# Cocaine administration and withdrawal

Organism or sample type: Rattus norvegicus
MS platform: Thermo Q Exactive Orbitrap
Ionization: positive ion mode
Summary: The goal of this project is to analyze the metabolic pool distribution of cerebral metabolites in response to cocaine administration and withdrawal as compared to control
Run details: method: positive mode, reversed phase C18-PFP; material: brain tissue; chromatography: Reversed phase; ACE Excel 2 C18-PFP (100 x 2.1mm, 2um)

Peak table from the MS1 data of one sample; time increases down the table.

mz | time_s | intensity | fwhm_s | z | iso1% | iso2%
146.2 | 32 | 9.6e5 | 4 | - | - | -
136.9 | 32 | 1.2e6 | 4 | - | - | -
166.8 | 32 | 7.5e5 | 4 | - | - | -
119.0 | 32 | 4.4e5 | 4 | - | - | -
138.1 | 32 | 3.0e5 | 3 | - | - | -
234.0 | 32 | 1.6e5 | 4 | - | - | -
122.9 | 33 | 8.2e6 | 4 | 1 | 14 | 15
150.9 | 33 | 3.8e6 | 4 | 1 | 16 | 17
218.8 | 33 | 1.5e6 | 4 | - | - | -
138.9 | 33 | 5.4e5 | 4 | 1 | 5 | -
133.0 | 33 | 4.8e5 | 4 | 1 | 14 | 20
219.9 | 33 | 4.5e5 | 3 | - | - | -
178.9 | 33 | 2.6e5 | 3 | - | - | -
234.8 | 33 | 2.6e5 | 3 | 1 | 24 | 22
105.1 | 33 | 1.6e6 | 4 | 1 | 14 | -
164.8 | 33 | 5.6e5 | 4 | - | - | -
220.8 | 33 | 5.3e5 | 4 | 1 | 15 | -
166.1 | 33 | 2.4e5 | 3 | - | - | -
232.8 | 33 | 2.4e5 | 4 | - | - | -
121.1 | 33 | 2.1e5 | 3 | - | - | -
89.2 | 33 | 1.7e5 | 3 | - | - | -
103.3 | 34 | 5.7e5 | 3 | - | - | -
147.1 | 35 | 3.5e6 | 2 | 1 | 7 | -
185.1 | 36 | 2.5e5 | 3 | - | - | -
207.0 | 37 | 3.0e5 | 3 | - | - | -
426.7 | 37 | 1.8e5 | 2 | - | - | -
107.0 | 37 | 5.4e5 | 3 | - | - | -
168.9 | 37 | 5.4e5 | 3 | - | - | -
191.0 | 37 | 5.3e5 | 2 | 1 | 5 | 14
274.9 | 37 | 2.9e5 | 2 | - | - | -
342.9 | 37 | 2.3e5 | 2 | - | - | -
290.9 | 37 | 2.3e5 | 2 | - | - | -
258.9 | 37 | 2.1e5 | 2 | - | - | -
510.7 | 37 | 2.0e5 | 2 | - | - | -
358.9 | 37 | 1.9e5 | 2 | - | - | -
494.7 | 37 | 1.9e5 | 2 | 1 | 15 | 28
326.8 | 37 | 1.6e5 | 2 | - | - | -
410.8 | 37 | 1.6e5 | 3 | - | - | -
194.1 | 37 | 3.1e5 | 2 | - | - | -
178.2 | 37 | 1.6e5 | 3 | - | - | -
213.2 | 38 | 4.4e5 | 1 | - | - | -
84.2 | 38 | 2.9e5 | 1 | - | - | -
197.2 | 38 | 2.0e5 | 1 | - | - | -
100.1 | 38 | 1.6e5 | 1 | - | - | -
175.2 | 38 | 8.1e6 | 1 | 1 | 8 | 1
156.2 | 38 | 1.5e6 | 3 | 1 | 7 | -
170.2 | 38 | 3.0e5 | 1 | - | - | -
266.2 | 38 | 2.4e5 | 1 | - | - | -
104.2 | 38 | 2.0e7 | 1 | 1 | 6 | 2
224.1 | 38 | 5.8e5 | 1 | 1 | 10 | -
243.0 | 38 | 2.2e5 | 3 | 1 | 19 | 20
151.0 | 39 | 6.5e5 | 2 | - | - | -
90.1 | 39 | 2.1e7 | 2 | 1 | 3 | -
216.1 | 39 | 5.3e5 | 2 | 1 | 9 | -
184.1 | 39 | 4.6e5 | 2 | - | - | -
179.0 | 39 | 4.6e5 | 1 | - | - | -
258.2 | 40 | 4.6e6 | 2 | 1 | 9 | 2
277.1 | 40 | 8.5e5 | 1 | 1 | 12 | -
270.0 | 40 | 5.6e5 | 2 | 1 | 11 | 11
209.0 | 40 | 2.2e5 | 2 | 1 | 13 | -
162.2 | 40 | 3.9e6 | 2 | 1 | 11 | -
120.1 | 40 | 2.3e6 | 2 | - | - | -
334.8 | 40 | 4.8e5 | 2 | 1 | 10 | -
132.2 | 40 | 2.5e5 | 2 | - | - | -
306.9 | 40 | 2.4e5 | 2 | 1 | 10 | -
299.8 | 40 | 2.2e5 | 2 | 1 | 12 | -
276.4 | 40 | 2.1e5 | 2 | - | - | -
294.8 | 40 | 2.1e5 | 2 | - | - | -
148.1 | 40 | 1.1e7 | 2 | 1 | 6 | 3
291.1 | 40 | 2.5e5 | 2 | 1 | 27 | -
252.1 | 41 | 6.2e5 | 2 | 1 | 11 | -
121.2 | 41 | 5.9e5 | 2 | 1 | 14 | -
198.1 | 41 | 5.2e5 | 4 | 1 | 12 | 9
327.7 | 41 | 2.7e5 | 3 | 1 | 23 | 23
166.1 | 41 | 1.5e6 | 2 | 1 | 7 | 6
169.2 | 41 | 3.8e5 | 3 | - | - | -
248.1 | 41 | 2.2e5 | 2 | - | - | -
334.0 | 41 | 1.8e5 | 3 | - | - | -
350.0 | 41 | 1.6e5 | 2 | 1 | 12 | -
241.0 | 41 | 1.5e5 | 2 | - | - | -
285.9 | 42 | 9.8e5 | 2 | 1 | 8 | 5
118.2 | 42 | 9.4e5 | 2 | 1 | 10 | -
278.9 | 42 | 8.1e5 | 2 | 1 | 10 | 11
170.1 | 42 | 4.2e5 | 3 | 1 | 14 | 4
205.2 | 42 | 3.0e5 | 3 | 1 | 17 | -
285.1 | 42 | 1.9e5 | 2 | - | - | -
440.8 | 42 | 6.3e5 | 2 | 1 | 11 | 6
99.1 | 42 | 2.2e5 | 2 | - | - | -
146.2 | 43 | 8.0e5 | 2 | - | - | -
782.7 | 43 | 4.8e5 | 2 | 1 | 28 | 12
310.1 | 43 | 4.3e5 | 2 | 1 | 17 | -
191.1 | 43 | 4.1e5 | 2 | - | - | -
282.1 | 43 | 2.9e5 | 2 | 1 | 28 | 11
127.2 | 43 | 2.9e5 | 2 | 1 | 11 | 18
222.1 | 43 | 2.9e5 | 5 | 1 | 23 | -
173.1 | 43 | 2.6e5 | 2 | - | - | -
514.8 | 43 | 1.9e5 | 2 | 1 | 20 | -
93.1 | 43 | 1.6e7 | 7 | 1 | 4 | 1
104.2 | 43 | 2.0e6 | 2 | 1 | 7 | -
111.0 | 43 | 1.3e6 | 7 | 1 | 6 | -
124.9 | 43 | 9.5e5 | 6 | - | - | -
360.0 | 43 | 5.5e5 | 4 | 1 | 15 | 4
153.1 | 43 | 4.2e5 | 2 | 1 | 18 | 6
175.2 | 43 | 4.0e5 | 2 | - | - | -
325.0 | 43 | 1.6e5 | 2 | - | - | -
185.0 | 44 | 2.3e6 | 4 | 1 | 7 | -
157.1 | 44 | 1.9e6 | 2 | 1 | 7 | -
110.2 | 44 | 1.4e6 | 7 | - | - | -
684.9 | 44 | 8.9e5 | 3 | 1 | 32 | 12
701.8 | 44 | 3.8e5 | 3 | 1 | 22 | 9
445.9 | 44 | 1.7e5 | 2 | 1 | 25 | -
203.2 | 44 | 1.3e6 | 2 | 1 | 14 | -
116.1 | 44 | 4.3e7 | 2 | 1 | 5 | -
230.9 | 44 | 4.0e6 | 2 | 1 | 11 | 1
457.9 | 44 | 5.8e5 | 2 | 1 | 21 | 7
176.0 | 44 | 3.0e5 | 2 | - | - | -
336.9 | 45 | 2.1e5 | 2 | - | - | -
190.1 | 46 | 1.6e5 | 2 | - | - | -
272.0 | 47 | 1.2e6 | 2 | 1 | 11 | 4
508.8 | 48 | 6.2e5 | 2 | 1 | 17 | 5
255.0 | 48 | 1.6e5 | 2 | - | - | -
758.7 | 48 | 2.5e5 | 3 | 1 | 28 | 14
198.1 | 48 | 3.0e5 | 4 | - | - | -
175.2 | 49 | 2.3e6 | 2 | - | - | -
522.0 | 49 | 8.5e5 | 3 | 1 | 20 | 6
504.7 | 49 | 2.9e5 | 3 | 1 | 17 | -
486.8 | 49 | 2.5e5 | 3 | 1 | 19 | 7
168.1 | 50 | 2.6e5 | 2 | - | - | -
306.1 | 50 | 2.4e5 | 2 | 1 | 13 | -
176.2 | 50 | 1.8e6 | 2 | 1 | 8 | -
255.0 | 51 | 2.2e6 | 2 | 1 | 13 | 2
150.1 | 52 | 1.2e6 | 2 | 1 | 12 | 16
666.8 | 53 | 7.9e5 | 2 | 1 | 25 | 7
683.9 | 53 | 7.6e5 | 2 | 1 | 26 | 9
228.1 | 53 | 5.4e5 | 2 | 1 | 12 | 2
666.2 | 53 | 1.7e5 | 3 | - | - | -
102.2 | 54 | 1.6e5 | 11 | - | - | -
278.1 | 54 | 8.6e5 | 2 | 1 | 14 | 4
160.2 | 54 | 4.5e5 | 2 | 1 | 12 | 9
219.2 | 54 | 2.2e5 | 2 | 1 | 17 | -
145.1 | 55 | 2.2e5 | 11 | - | - | -
136.2 | 55 | 2.0e5 | 2 | 1 | 18 | -
174.1 | 56 | 7.2e5 | 2 | 1 | 10 | -
784.0 | 57 | 1.3e6 | 2 | 1 | 35 | 9
209.9 | 57 | 1.9e5 | 2 | - | - | -
207.0 | 57 | 1.7e5 | 2 | - | - | -
118.1 | 57 | 3.7e7 | 3 | 1 | 5 | 1
234.9 | 57 | 2.0e6 | 2 | 1 | 11 | 2
177.9 | 57 | 2.2e5 | 3 | - | - | -
234.2 | 58 | 3.2e5 | 3 | - | - | -
146.2 | 59 | 1.1e6 | 2 | 1 | 8 | -
244.1 | 59 | 5.8e5 | 2 | 1 | 12 | -
486.9 | 59 | 1.6e5 | 2 | 1 | 32 | -
130.1 | 61 | 1.2e6 | 2 | 1 | 9 | -
113.1 | 61 | 7.6e5 | 2 | - | - | -
104.2 | 61 | 2.8e5 | 2 | - | - | -
217.2 | 61 | 2.4e5 | 2 | 1 | 15 | -
245.0 | 62 | 3.0e5 | 2 | 1 | 13 | -
189.2 | 62 | 2.1e5 | 2 | 1 | 17 | -
324.0 | 62 | 3.6e5 | 2 | 1 | 13 | 3
828.8 | 63 | 8.1e5 | 4 | 1 | 31 | 14
846.0 | 63 | 5.9e5 | 4 | 1 | 39 | 13
167.1 | 63 | 2.1e5 | 2 | - | - | -
170.1 | 64 | 8.2e6 | 2 | 1 | 9 | 1
91.1 | 65 | 3.2e5 | 3 | - | - | -
998.0 | 65 | 3.1e5 | 3 | 1 | 39 | 9
130.2 | 65 | 2.5e5 | 2 | - | - | -
504.5 | 66 | 3.8e5 | 2 | - | - | -
672.4 | 66 | 3.2e5 | 2 | - | - | -
176.1 | 66 | 2.0e5 | 2 | - | - | -
185.1 | 66 | 1.8e5 | 2 | - | - | -
124.1 | 66 | 1.7e6 | 2 | - | - | -
336.9 | 66 | 4.7e5 | 2 | 1 | 19 | -
153.1 | 66 | 2.2e7 | 2 | 1 | 6 | 4
304.9 | 67 | 1.8e5 | 1 | 1 | 23 | -
150.1 | 67 | 1.0e7 | 2 | 1 | 7 | -
198.1 | 67 | 2.3e5 | 2 | 1 | 17 | -
102.2 | 67 | 2.2e5 | 20 | - | - | -
301.8 | 67 | 1.6e5 | 2 | - | - | -
990.9 | 68 | 3.9e5 | 5 | 1 | 44 | -
297.7 | 68 | 2.9e5 | 1 | - | - | -
280.1 | 68 | 4.7e6 | 2 | 1 | 13 | -
149.0 | 68 | 1.9e6 | 2 | - | - | -
166.0 | 68 | 1.2e6 | 2 | 1 | 8 | 5
247.2 | 68 | 6.3e5 | 1 | 1 | 16 | -
123.1 | 68 | 2.7e5 | 2 | - | - | -
131.1 | 68 | 2.5e5 | 2 | - | - | -
137.1 | 69 | 2.2e6 | 2 | 1 | 7 | -
230.1 | 69 | 1.6e5 | 3 | 1 | 18 | 10
114.2 | 69 | 5.8e5 | 2 | 1 | 10 | -
93.1 | 70 | 1.1e6 | 3 | 1 | 5 | -
282.2 | 72 | 2.3e5 | 2 | 1 | 18 | -
657.9 | 73 | 2.0e5 | 2 | - | - | -
747.3 | 73 | 1.6e5 | 3 | - | - | -
756.2 | 74 | 2.0e5 | 3 | 1 | 27 | 24
747.7 | 74 | 3.3e5 | 3 | - | - | -
316.2 | 74 | 3.3e5 | 2 | 1 | 25 | 24
738.9 | 74 | 3.0e5 | 3 | 1 | 53 | -
828.6 | 74 | 2.2e5 | 2 | - | - | -
346.2 | 74 | 1.8e5 | 2 | 1 | 16 | -
